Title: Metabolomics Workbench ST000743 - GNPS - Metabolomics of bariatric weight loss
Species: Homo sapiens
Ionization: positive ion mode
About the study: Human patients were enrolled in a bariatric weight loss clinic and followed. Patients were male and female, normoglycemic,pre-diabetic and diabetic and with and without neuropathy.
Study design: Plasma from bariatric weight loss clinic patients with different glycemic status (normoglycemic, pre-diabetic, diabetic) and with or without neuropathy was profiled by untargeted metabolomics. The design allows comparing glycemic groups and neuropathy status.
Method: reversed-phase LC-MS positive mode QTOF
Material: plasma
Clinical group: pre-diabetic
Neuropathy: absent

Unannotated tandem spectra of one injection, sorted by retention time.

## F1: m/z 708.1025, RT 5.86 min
strong (>30%): 184.0735 185.0761 186.0795
medium (5-30%): 187.0835
weak (<5%): 124.9993

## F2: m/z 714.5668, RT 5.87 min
strong (>30%): 184.0724 573.4907 666.4811 703.5761
medium (5-30%): 542.4882

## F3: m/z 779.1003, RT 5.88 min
strong (>30%): 184.0721 595.4679 596.4755 719.4630 720.4730 757.5641
medium (5-30%): 146.9784 574.4839 596.4517 728.5131 756.5134 756.5596 756.6032 758.5395 758.5690 758.5968 759.5612
weak (<5%): 124.9964 478.3369 573.4610

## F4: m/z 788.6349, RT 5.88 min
strong (>30%): 184.0727 647.5045 730.5411
medium (5-30%): 577.5298 599.5035 603.5331 605.5177 703.5724 728.5419 729.4933 780.5563
weak (<5%): 502.3220 603.5519

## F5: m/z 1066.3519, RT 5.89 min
strong (>30%): 703.5777 704.5773 725.5606 726.5656 1066.3363 1066.3678
medium (5-30%): 184.0756
weak (<5%): 543.4975 666.4744 666.5137 725.5048

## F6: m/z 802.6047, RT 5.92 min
strong (>30%): 744.5552
medium (5-30%): 184.0724 619.4692 743.4629
weak (<5%): 219.1741

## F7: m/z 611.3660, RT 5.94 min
strong (>30%): 499.2426 611.3682
medium (5-30%): 443.1768 555.2849 555.3071
weak (<5%): 387.1115 387.1269 443.1961 499.2917

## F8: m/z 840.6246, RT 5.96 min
strong (>30%): 782.5715
medium (5-30%): 184.0733 840.6230

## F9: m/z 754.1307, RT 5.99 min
strong (>30%): 184.0735 570.5186 571.4745 694.5021 695.4698 728.5219 729.5238
medium (5-30%): 146.9805 478.3334 500.3206 523.4772 545.4427 549.4991 568.5024 569.5082 571.5213 595.4643 599.5068 669.4495 693.5186 695.5314 703.5576 719.4714 725.5324 727.5778 729.5671 751.5659 752.5580

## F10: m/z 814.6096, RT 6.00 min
strong (>30%): 756.5555 814.6060
medium (5-30%): 184.0727

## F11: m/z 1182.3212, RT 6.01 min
strong (>30%): 1182.3326
medium (5-30%): 751.5771 752.5747 778.5406 804.5555 805.5569 828.5492
weak (<5%): 184.0734 645.4955 692.5123 694.5231 695.4523 728.5043 745.5085 753.5834 754.5278 754.5656 755.5192 770.4733 779.5334 802.5241 806.5258 807.5513 829.5477 830.5637 854.5814 855.6018 1151.3315

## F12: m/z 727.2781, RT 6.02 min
strong (>30%): 544.5057 668.5021
medium (5-30%): 586.4754
weak (<5%): 184.0729 543.4962

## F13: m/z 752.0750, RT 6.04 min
strong (>30%): 568.5062 692.5029 693.5084
medium (5-30%): 184.0719 569.5023 693.5433
weak (<5%): 146.9805 478.3224 529.5240 671.2469

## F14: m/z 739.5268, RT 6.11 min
strong (>30%): 556.5066 680.5003
medium (5-30%): 598.4985

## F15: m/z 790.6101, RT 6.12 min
strong (>30%): 732.5565
medium (5-30%): 184.0730

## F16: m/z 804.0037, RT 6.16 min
strong (>30%): 184.0731 621.4893 745.4800 782.5737 783.5765 784.5822
medium (5-30%): 185.0763

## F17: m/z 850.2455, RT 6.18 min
strong (>30%): 850.2575
medium (5-30%): 184.0731 281.0562 341.0206 355.0692 371.1002 429.0919 445.1316 732.5638 804.5505 815.2446
weak (<5%): 185.0823 223.0664 266.9956 297.0920 371.0734 415.0517 445.0901 445.1122 503.1001 503.1128 519.1196 762.5743 792.5652 792.6129 799.1849 815.2114 835.4806

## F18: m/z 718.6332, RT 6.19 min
strong (>30%): 184.0730
medium (5-30%): 185.0761 700.5848
weak (<5%): 125.0001 716.3057

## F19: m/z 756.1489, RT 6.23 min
strong (>30%): 184.0738
weak (<5%): 125.0020 185.0716

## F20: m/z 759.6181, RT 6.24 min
strong (>30%): 184.0728 185.0752
medium (5-30%): 86.0976 124.9999 184.8568 184.9623 497.3446 757.1541
weak (<5%): 496.3394 576.5084

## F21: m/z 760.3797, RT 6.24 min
strong (>30%): 184.0730 185.0759
medium (5-30%): 124.9999 186.0776 758.1498

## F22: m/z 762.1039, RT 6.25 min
strong (>30%): 184.0736 185.0764 186.0771
medium (5-30%): 187.0809
weak (<5%): 124.9998

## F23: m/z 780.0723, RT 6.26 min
strong (>30%): 184.0735 597.4836 721.4801 758.5734 759.5730 760.5771
medium (5-30%): 146.9818 185.0751 575.4984
weak (<5%): 465.2386

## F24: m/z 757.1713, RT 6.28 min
strong (>30%): 184.0728
medium (5-30%): 185.0773 755.1534
weak (<5%): 124.9980 755.5513

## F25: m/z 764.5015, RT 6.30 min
strong (>30%): 579.5361
medium (5-30%): 623.5053

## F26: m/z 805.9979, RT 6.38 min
strong (>30%): 184.0727 623.5069 747.4962 747.5762 784.5895 785.5959
medium (5-30%): 146.9824 601.5170 758.5563 780.5401 786.5825 786.6147
weak (<5%): 124.9943 185.0742 465.2442 621.4880 622.5010 746.4608 746.4879 780.5742 781.5563 784.6387

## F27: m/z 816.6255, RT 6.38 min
strong (>30%): 758.5720 816.6147
medium (5-30%): 184.0733

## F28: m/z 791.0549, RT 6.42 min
strong (>30%): 184.0727
medium (5-30%): 649.5151 650.5308 791.0539
weak (<5%): 185.0749 605.5483

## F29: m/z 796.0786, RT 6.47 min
strong (>30%): 184.0732 784.5847 785.5913
medium (5-30%): 623.5046 747.4944 748.4958 796.0758
weak (<5%): 624.5029

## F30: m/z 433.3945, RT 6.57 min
strong (>30%): 433.3948
medium (5-30%): 165.0930 166.0954 167.0968 398.3984
weak (<5%): 57.0814 69.0702 72.0934 84.0897 97.0986 111.1142 137.1056
